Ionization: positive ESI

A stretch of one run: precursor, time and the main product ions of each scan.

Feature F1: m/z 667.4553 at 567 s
188.1385   165, 227.1350   156, 247.8317   148, 452.7295   240, 501.1531   148, 648.1034   181, 648.4158   148, 665.4767   173, 665.9476   320, 667.4503   1000

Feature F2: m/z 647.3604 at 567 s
108.0865   276, 185.1173   268, 213.1263   276, 251.1913   244, 265.1928   307, 371.2414   307, 626.6930   244, 644.6787   268, 645.4541   283, 647.3614   1000

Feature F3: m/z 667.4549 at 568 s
117.0887   119, 215.1506   107, 336.7230   65, 373.2276   70, 408.7659   107, 447.2877   81, 652.2573   72, 665.4229   69, 665.9504   128, 667.4485   1000

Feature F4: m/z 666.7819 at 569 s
116.0776   112, 197.0751   128, 241.2192   112, 277.1766   112, 281.2699   112, 300.9408   147, 498.2987   116, 607.4116   155, 663.4367   190, 666.7798   1000

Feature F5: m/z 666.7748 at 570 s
115.0752   1000, 227.8081   702, 235.1300   723, 243.1541   745, 287.1912   894, 307.1220   702, 584.7206   851, 607.3882   787, 638.1746   872, 663.7901   851

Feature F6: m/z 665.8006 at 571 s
186.1216   709, 248.1635   1000, 329.1399   597, 335.2331   613, 346.1206   597, 371.2415   774, 487.3152   645, 552.3339   597, 607.3971   613, 620.1646   742

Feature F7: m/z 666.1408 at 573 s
81.0286   742, 175.1345   651, 214.1380   788, 247.8305   924, 284.8168   682, 496.2657   1000, 551.3340   727, 594.2415   667, 663.7773   727, 664.2472   697

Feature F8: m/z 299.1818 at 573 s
89.0515   72, 101.0568   64, 104.0740   66, 117.9597   61, 254.1832   77, 283.1762   79, 297.1613   84, 297.1901   69, 297.2422   123, 299.1844   1000

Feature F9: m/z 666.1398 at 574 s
117.0858   464, 175.1302   524, 236.0816   428, 244.1647   1000, 251.1192   428, 327.0763   702, 406.2397   524, 561.3710   428, 663.4573   643, 664.4773   548

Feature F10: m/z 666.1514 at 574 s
117.0917   1000, 175.1331   640, 186.1270   547, 244.1693   800, 267.1786   907, 285.8442   480, 367.1154   533, 381.2525   733, 561.9334   560, 663.4799   840

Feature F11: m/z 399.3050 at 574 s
90.9760   44, 141.0881   58, 173.0839   73, 185.9444   49, 190.8947   51, 221.2300   51, 366.9961   51, 397.1955   120, 397.2660   42, 399.3090   1000

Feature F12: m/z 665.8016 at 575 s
206.1454   460, 215.1425   644, 267.1774   609, 452.7307   1000, 554.3602   598, 604.6524   517, 607.4008   471, 662.4541   460, 663.4576   793, 665.8002   506

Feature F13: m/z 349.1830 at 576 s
90.9761   29, 198.9824   34, 291.1228   42, 303.1436   29, 347.1758   85, 349.1859   1000

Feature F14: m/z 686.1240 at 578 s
157.1343   418, 181.9344   318, 354.0164   373, 380.2524   255, 521.0017   255, 547.3423   382, 649.4578   591, 682.4666   273, 684.4473   309, 686.1230   1000

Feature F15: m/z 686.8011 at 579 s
247.8262   145, 305.8716   235, 311.1987   154, 596.0562   163, 627.4432   208, 660.6097   158, 667.4581   344, 683.4809   362, 684.4469   181, 686.7986   1000

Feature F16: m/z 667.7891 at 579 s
115.0784   76, 247.8283   80, 258.1745   80, 284.8093   69, 293.2232   59, 505.3373   65, 525.3462   75, 665.4264   89, 666.2225   59, 667.7874   1000

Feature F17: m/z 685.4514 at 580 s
77.0170   658, 80.9539   658, 81.0314   1000, 115.0740   780, 192.0393   634, 212.1045   878, 311.1793   658, 399.2004   975, 403.7467   634, 496.3334   756

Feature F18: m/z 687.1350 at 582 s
135.1129   61, 175.1393   84, 251.1472   66, 380.2744   72, 447.2925   82, 621.4265   69, 683.5603   84, 684.4641   215, 685.4375   153, 687.1343   1000

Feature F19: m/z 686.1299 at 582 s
117.0886   135, 185.1178   166, 190.9017   163, 227.8133   163, 315.8750   131, 325.2168   145, 345.0525   125, 683.4833   298, 683.9789   242, 686.1348   1000

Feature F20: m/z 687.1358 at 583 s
81.0318   38, 358.8211   57, 458.2915   36, 543.0865   36, 620.5378   37, 683.4984   51, 684.4730   92, 685.1548   68, 685.4363   82, 687.1358   1000

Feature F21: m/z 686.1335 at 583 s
228.8161   132, 262.1524   148, 279.1831   132, 347.1386   128, 390.2465   132, 613.4114   164, 649.3398   212, 678.4948   132, 684.4703   256, 686.1264   1000

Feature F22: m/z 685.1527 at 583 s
115.0761   820, 137.1090   541, 173.0781   541, 285.2023   574, 364.2372   590, 387.2433   656, 399.2374   557, 441.7297   541, 681.4651   1000, 683.4958   623

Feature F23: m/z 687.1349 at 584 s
173.0804   54, 244.1609   42, 247.8204   58, 313.6969   35, 683.9742   43, 684.4691   91, 684.7028   49, 684.9647   53, 685.4587   109, 687.1372   1000

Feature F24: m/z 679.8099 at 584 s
117.0901   142, 235.1619   149, 267.1796   228, 330.9736   149, 380.2473   142, 467.2973   221, 676.7889   733, 677.1224   1000, 677.4568   436, 677.7745   155

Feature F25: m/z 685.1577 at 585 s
81.0318   653, 99.0746   632, 101.0713   674, 123.0439   674, 218.1104   694, 678.3616   653, 681.5148   734, 682.0340   653, 682.5112   1000, 682.9858   796

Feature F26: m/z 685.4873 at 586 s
186.1217   565, 267.1847   389, 586.6191   333, 649.9609   361, 668.9293   398, 669.8846   426, 681.7156   1000, 681.9668   454, 683.9633   380, 685.4856   593

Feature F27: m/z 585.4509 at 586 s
82.9453   70, 123.0440   63, 203.0591   75, 239.1286   61, 249.1158   77, 265.9466   66, 282.2818   92, 285.2758   66, 397.2047   66, 585.4556   1000

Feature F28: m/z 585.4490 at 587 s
198.1188   33, 283.1590   28, 307.1465   33, 396.9845   31, 539.0729   32, 557.9984   35, 571.0612   27, 577.8427   30, 583.2532   32, 585.4503   1000

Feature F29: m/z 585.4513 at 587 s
162.9597   26, 191.9022   27, 208.9132   43, 248.8620   43, 249.0037   26, 282.2819   41, 529.3723   27, 572.7589   27, 583.3812   37, 585.4471   1000

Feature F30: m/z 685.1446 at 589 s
117.0912   862, 173.0834   631, 175.1218   492, 188.9992   462, 215.1554   677, 305.8727   1000, 331.2123   739, 679.4828   446, 681.7938   508, 685.1473   600

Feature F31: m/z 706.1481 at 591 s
185.1141   254, 203.0428   153, 278.9436   165, 685.0296   153, 687.1326   274, 697.8284   177, 703.5045   186, 703.8162   157, 704.1566   165, 706.1490   1000

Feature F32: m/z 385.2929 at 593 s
123.0363   96, 128.1092   71, 137.0554   143, 181.0772   71, 251.1322   75, 283.1168   90, 321.3201   81, 367.2556   87, 383.2753   426, 385.2891   1000

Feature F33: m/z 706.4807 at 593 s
185.1218   57, 214.1387   60, 244.1642   107, 537.2701   67, 584.7675   62, 679.4606   59, 699.4919   69, 704.4705   59, 704.9456   59, 706.4810   1000

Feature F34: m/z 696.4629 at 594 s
192.9036   91, 227.8093   252, 277.1790   91, 437.7768   94, 531.2487   91, 573.3611   107, 680.9702   180, 692.4638   134, 693.3904   91, 696.4707   1000

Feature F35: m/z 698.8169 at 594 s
99.0816   113, 117.0902   187, 214.1354   128, 228.1390   86, 341.7117   83, 696.1292   552, 696.4699   1000, 696.8112   340, 696.8795   79, 697.1428   173

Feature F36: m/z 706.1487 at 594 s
101.0943   65, 229.1437   94, 247.1498   56, 272.1745   72, 549.7768   58, 687.4694   69, 703.5169   75, 704.4907   214, 704.5468   69, 706.1473   1000

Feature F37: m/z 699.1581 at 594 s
115.0766   252, 137.1048   132, 185.1144   176, 247.1738   225, 388.2414   149, 696.1333   1000, 696.4684   997, 696.8033   695, 697.1368   503, 697.4898   440

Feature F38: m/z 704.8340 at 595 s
215.1499   486, 217.1054   472, 243.1542   458, 306.2077   500, 325.2053   528, 466.8009   500, 626.5150   500, 701.5707   500, 702.5028   1000, 702.9953   625

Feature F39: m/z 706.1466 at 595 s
117.0911   73, 215.1469   152, 228.8151   83, 649.5588   70, 662.9537   69, 663.4667   76, 672.6534   59, 703.5733   73, 704.4965   87, 706.1481   1000

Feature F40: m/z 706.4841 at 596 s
186.1273   58, 213.1247   61, 217.1006   51, 367.0483   64, 603.4008   57, 643.6982   66, 692.0412   51, 703.4923   90, 703.8450   63, 706.4837   1000

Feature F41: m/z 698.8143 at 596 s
81.0336   162, 117.0890   156, 247.8275   139, 248.1539   109, 331.2109   124, 695.7083   136, 696.1293   1000, 696.4688   867, 696.8008   628, 697.1321   378

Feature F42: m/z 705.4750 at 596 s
185.1217   162, 365.2427   218, 422.2741   178, 445.2764   178, 447.2892   173, 682.7844   213, 702.5129   188, 703.4440   208, 703.5065   315, 705.4736   1000

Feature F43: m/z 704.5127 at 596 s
189.0514   660, 221.9923   638, 247.8301   1000, 305.1974   681, 344.2324   766, 360.8470   873, 638.1297   681, 682.1200   660, 699.1551   681, 702.9935   766

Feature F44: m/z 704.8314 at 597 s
186.1169   826, 190.8986   1000, 195.8063   739, 213.1096   1000, 239.0187   739, 389.2413   870, 526.3447   761, 654.5677   804, 663.5031   783, 691.0327   761

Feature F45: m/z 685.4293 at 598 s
159.0643   85, 175.1301   91, 229.1401   91, 267.1599   70, 290.2107   70, 297.0707   70, 447.9149   88, 681.4959   102, 681.8010   94, 685.4324   1000

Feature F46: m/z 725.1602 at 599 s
99.0797   104, 495.2542   96, 663.4600   271, 685.4318   1000, 686.4323   338, 687.4397   149, 706.1453   206, 721.4957   93, 723.4778   130, 725.1596   208

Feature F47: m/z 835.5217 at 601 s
85.0998   77, 173.0770   1000, 174.0829   121, 310.2936   114, 319.0399   111, 429.2834   128, 549.3626   74, 795.0516   74, 832.5685   86, 833.3314   86

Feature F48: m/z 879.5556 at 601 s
204.1504   75, 217.1051   1000, 218.1035   180, 219.1128   80, 583.3841   80, 796.0284   100, 798.4792   78, 822.5732   80, 860.0179   89, 876.9949   103

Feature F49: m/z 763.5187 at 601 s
101.0710   1000, 137.0702   85, 214.9935   80, 705.8185   85, 706.1549   247, 706.4819   329, 706.8185   117, 760.5009   229, 761.0103   145, 761.5157   167

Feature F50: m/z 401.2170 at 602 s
148.9604   84, 204.0655   84, 291.0892   100, 326.6627   86, 352.6873   145, 353.1810   195, 353.6767   248, 390.7047   106, 399.2735   142, 399.3116   1000

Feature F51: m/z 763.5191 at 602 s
101.0685   1000, 102.0743   69, 705.8068   87, 706.1440   66, 706.4888   69, 706.8223   69, 760.5250   198, 760.7900   66, 761.0108   139, 761.5052   152

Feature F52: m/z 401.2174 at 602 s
115.9623   210, 245.9377   126, 266.0500   113, 337.2408   120, 352.6760   680, 353.1794   197, 354.1718   191, 387.0111   126, 399.1952   181, 399.3085   1000

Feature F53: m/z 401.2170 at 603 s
115.9613   170, 352.6766   439, 353.1778   128, 353.6783   400, 357.9908   125, 367.9969   248, 369.0011   191, 378.0026   313, 378.9912   128, 399.3070   1000

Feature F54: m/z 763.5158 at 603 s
101.0717   1000, 102.0738   126, 706.1464   243, 706.4790   298, 706.8168   157, 707.1838   105, 743.7511   108, 761.0070   114, 761.0635   108, 761.5403   141

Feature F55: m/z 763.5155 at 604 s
101.0710   1000, 663.4512   79, 706.4783   180, 706.8167   76, 707.1509   73, 707.5109   74, 760.5059   280, 761.0544   73, 761.5097   208, 763.5186   82

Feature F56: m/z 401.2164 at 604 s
90.9769   99, 116.9709   96, 149.9830   122, 352.6748   518, 353.1806   129, 353.6769   310, 388.1190   106, 389.3991   125, 399.1950   102, 399.3078   1000

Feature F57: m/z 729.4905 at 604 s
685.4379   1000, 686.4420   552, 687.4427   169, 688.4513   27, 725.8299   40, 726.0132   23, 726.1656   40, 726.4559   27, 726.4965   20, 729.4991   28

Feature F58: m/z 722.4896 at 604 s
439.1995   84, 495.2670   119, 496.2649   44, 551.3297   118, 607.3913   72, 663.4539   179, 664.4545   116, 665.4576   37, 685.4362   1000, 686.4420   389

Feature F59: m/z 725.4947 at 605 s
495.2661   56, 551.3273   38, 607.3898   37, 608.4019   22, 663.4512   104, 664.4600   86, 685.4365   1000, 686.4415   414, 687.4437   99, 725.4942   98

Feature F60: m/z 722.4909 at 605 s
439.2014   49, 495.2732   87, 496.2695   43, 551.3265   122, 552.3360   53, 607.3911   67, 663.4501   125, 664.4532   93, 685.4355   1000, 686.4396   278

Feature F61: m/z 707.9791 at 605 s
201.1363   64, 327.0934   47, 561.4319   53, 607.3947   64, 608.3983   40, 663.4611   47, 705.4054   43, 705.8075   153, 706.1467   1000, 707.9867   88

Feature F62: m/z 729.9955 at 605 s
685.4374   1000, 686.4382   801, 687.4418   191, 688.4362   39, 706.5029   27, 726.1592   61, 726.4437   26, 726.4827   32, 726.8322   33, 729.9941   129

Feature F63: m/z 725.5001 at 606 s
383.1402   35, 495.2704   41, 551.3279   36, 607.3899   32, 663.4501   120, 664.4587   76, 685.4358   1000, 686.4389   452, 687.4454   83, 725.4915   149

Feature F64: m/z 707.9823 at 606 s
175.1372   61, 247.8347   45, 439.1978   57, 440.2261   49, 503.3049   45, 663.4509   69, 672.9374   45, 705.1824   55, 706.1503   1000, 707.9819   105

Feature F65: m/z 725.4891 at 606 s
495.2637   48, 551.3248   35, 607.3892   25, 663.4533   103, 664.4583   86, 685.4365   1000, 686.4402   416, 687.4421   68, 723.5084   34, 725.4895   177

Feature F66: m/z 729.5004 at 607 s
416.2633   25, 685.4363   1000, 686.4386   616, 687.4383   165, 688.4466   26, 725.8290   183, 726.1631   118, 726.2200   23, 726.9986   25, 729.4991   113

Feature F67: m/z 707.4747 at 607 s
247.8282   273, 295.8526   180, 331.2252   263, 359.0470   180, 551.3368   327, 704.4963   200, 705.5007   210, 705.6793   200, 705.8193   288, 707.4767   1000

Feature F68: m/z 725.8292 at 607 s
495.2715   49, 607.3929   31, 663.4606   90, 664.4642   47, 685.4400   1000, 686.4382   501, 687.4426   110, 723.4841   41, 723.9334   33, 725.8331   353

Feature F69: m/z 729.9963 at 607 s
562.3995   47, 685.4360   1000, 686.4393   728, 687.4484   186, 725.8369   98, 726.1680   262, 726.5114   163, 727.4409   67, 728.4499   72, 729.9949   223

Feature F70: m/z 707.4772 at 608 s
156.0925   196, 175.1364   201, 217.1102   241, 248.1658   171, 333.1685   191, 552.3312   201, 663.4537   211, 693.4747   196, 705.4909   301, 707.4777   1000

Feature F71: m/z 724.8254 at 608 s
496.2686   67, 551.3307   67, 552.3281   64, 607.4073   52, 663.4393   59, 664.4572   64, 685.4374   1000, 686.4401   474, 687.4572   75, 724.8292   161

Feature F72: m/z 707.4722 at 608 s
117.0881   147, 186.1264   169, 273.1910   134, 672.6075   125, 701.3110   138, 704.1750   163, 704.4886   125, 704.8320   166, 705.8245   144, 707.4825   1000

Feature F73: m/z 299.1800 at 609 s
89.0602   45, 144.0063   31, 163.0402   29, 179.1145   43, 184.8920   32, 215.0396   31, 238.1785   32, 255.0980   32, 297.2263   32, 299.1823   1000

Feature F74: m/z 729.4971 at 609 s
685.4377   1000, 686.4414   486, 687.4437   205, 725.4992   415, 725.8304   456, 726.1685   646, 726.4974   250, 726.8295   203, 727.1687   151, 729.4912   352

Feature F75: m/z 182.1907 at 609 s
100.1133   42, 159.9615   47, 164.1304   55, 170.9677   42, 182.1874   1000

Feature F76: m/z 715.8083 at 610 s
87.0441   157, 175.1340   160, 186.1248   154, 235.1675   170, 311.8896   138, 612.9307   179, 669.1983   164, 713.4721   170, 713.9711   167, 715.8173   1000

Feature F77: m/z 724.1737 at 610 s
189.1572   192, 489.9664   163, 603.4320   163, 663.4521   177, 667.7690   163, 685.4383   1000, 686.4349   276, 686.4829   182, 720.9814   335, 721.4753   167

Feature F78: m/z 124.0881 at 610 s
97.0810   12, 124.0860   1000

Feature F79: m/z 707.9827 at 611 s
157.1256   105, 160.1067   98, 329.1441   126, 374.0614   118, 485.2981   149, 703.9854   103, 705.8156   116, 706.1511   828, 706.4771   1000, 707.9802   357

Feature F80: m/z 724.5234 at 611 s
309.0323   194, 477.8114   162, 553.3413   198, 661.9633   171, 663.4680   194, 685.4301   1000, 686.4435   266, 718.2646   203, 722.4055   198, 722.4990   185

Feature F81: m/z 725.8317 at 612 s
215.1415   62, 267.1797   63, 373.9222   51, 495.2686   53, 685.4402   305, 686.4376   182, 722.4482   62, 722.5041   86, 724.1740   76, 725.8314   1000

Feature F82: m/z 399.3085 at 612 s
115.9609   173, 117.9581   67, 135.0075   55, 184.8805   60, 189.9811   62, 339.1714   60, 357.9956   83, 389.7094   65, 397.3268   58, 399.3096   1000

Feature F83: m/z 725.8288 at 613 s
305.8701   38, 430.3058   33, 685.4312   257, 686.4431   110, 687.4347   53, 704.5115   34, 722.1024   37, 723.5040   64, 723.8517   54, 725.8318   1000

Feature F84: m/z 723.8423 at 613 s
175.1316   290, 197.0056   188, 267.1824   210, 668.4183   188, 685.4341   1000, 686.4244   375, 720.0695   188, 720.5660   205, 720.8496   216, 721.9939   227

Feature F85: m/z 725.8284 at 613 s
123.0385   73, 504.3002   35, 663.4434   40, 685.4352   268, 686.4457   59, 706.9838   41, 723.0946   54, 723.6945   42, 724.1852   35, 725.8287   1000

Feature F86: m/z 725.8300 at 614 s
438.2754   31, 525.3459   29, 543.4948   35, 685.4359   223, 686.4394   89, 721.9597   35, 723.4958   33, 723.8453   52, 724.1716   52, 725.8295   1000

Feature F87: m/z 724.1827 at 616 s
117.0890   262, 175.1237   369, 267.1758   289, 306.2049   248, 668.4971   269, 685.4445   1000, 720.9684   335, 721.4897   550, 721.9822   329, 722.5330   275

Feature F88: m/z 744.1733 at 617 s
309.1362   464, 396.9173   478, 425.2296   522, 631.9373   464, 724.7333   594, 725.8391   1000, 726.1761   536, 735.1833   478, 740.1790   783, 741.0804   478

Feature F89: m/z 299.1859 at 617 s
126.0890   49, 132.9881   49, 165.0889   65, 211.0833   89, 253.1404   42, 253.1731   40, 279.1970   37, 297.1682   142, 299.1819   1000

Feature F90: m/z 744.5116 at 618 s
233.2293   102, 475.2458   105, 562.3477   114, 563.3915   99, 678.4462   102, 700.6158   105, 725.1850   130, 742.5095   170, 742.8626   139, 744.5110   1000

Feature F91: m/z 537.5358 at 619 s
281.2989   285, 282.2391   87, 282.2812   1000, 283.2799   293, 299.3095   186, 299.3402   71, 479.5422   73, 489.8125   139, 535.3442   192, 537.5389   661

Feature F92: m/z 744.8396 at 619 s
435.2872   78, 448.2836   97, 684.9809   78, 738.5177   78, 741.0349   73, 741.4644   101, 743.0616   73, 743.1811   123, 743.2544   87, 744.8432   1000

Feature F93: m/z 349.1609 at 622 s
158.9628   383, 163.1231   517, 173.1341   367, 209.0755   617, 235.1365   567, 280.9921   767, 324.7534   400, 347.0226   1000, 347.1695   917, 347.1924   800

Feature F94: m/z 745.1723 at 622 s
343.9052   143, 408.7494   127, 725.8271   193, 741.5040   127, 743.0087   133, 743.1936   160, 743.4026   120, 743.4790   130, 743.5306   167, 745.1786   1000

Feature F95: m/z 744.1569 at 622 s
101.0917   433, 189.0269   537, 244.1651   687, 619.0330   582, 706.0819   493, 721.0242   537, 725.8494   627, 740.8372   567, 741.5175   1000, 742.5032   627

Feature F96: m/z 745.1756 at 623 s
175.1322   87, 186.1234   91, 363.9192   96, 612.9281   98, 725.4916   126, 728.5026   107, 741.5054   105, 742.8303   118, 743.5223   290, 745.1708   1000

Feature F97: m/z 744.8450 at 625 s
117.0224   37, 132.9909   38, 335.8287   37, 383.2534   38, 725.5056   48, 725.8266   52, 742.8411   54, 742.9851   50, 743.1949   54, 744.8384   1000

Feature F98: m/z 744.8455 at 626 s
175.1279   73, 305.8719   73, 311.0373   81, 360.2193   94, 610.3198   89, 715.9988   76, 726.1775   139, 735.6719   76, 742.9929   89, 744.8463   1000

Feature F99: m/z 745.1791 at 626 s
117.0899   61, 216.8366   43, 305.8835   53, 481.2837   45, 503.3513   51, 742.0153   70, 742.1213   51, 742.3812   46, 743.5422   71, 745.1790   1000

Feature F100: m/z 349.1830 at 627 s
173.0796   35, 181.0851   41, 193.0859   35, 219.0974   38, 225.1071   36, 239.1732   57, 241.1095   44, 309.0075   46, 347.1627   47, 349.1868   1000

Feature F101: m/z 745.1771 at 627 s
135.0001   55, 407.2488   57, 699.4208   52, 720.0167   55, 722.8260   59, 725.5069   81, 738.2311   67, 743.1951   108, 743.5186   98, 745.1755   1000

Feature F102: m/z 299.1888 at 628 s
121.9552   586, 129.9970   931, 133.0777   1000, 135.0020   690, 136.0845   759, 172.9625   862, 196.9564   690, 253.1822   828, 283.1855   862, 297.2365   862

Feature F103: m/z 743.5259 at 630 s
123.0393   733, 196.9868   911, 287.1852   1000, 401.2553   733, 436.9777   822, 469.3159   711, 481.3081   644, 559.3500   689, 661.1588   755, 718.2411   711
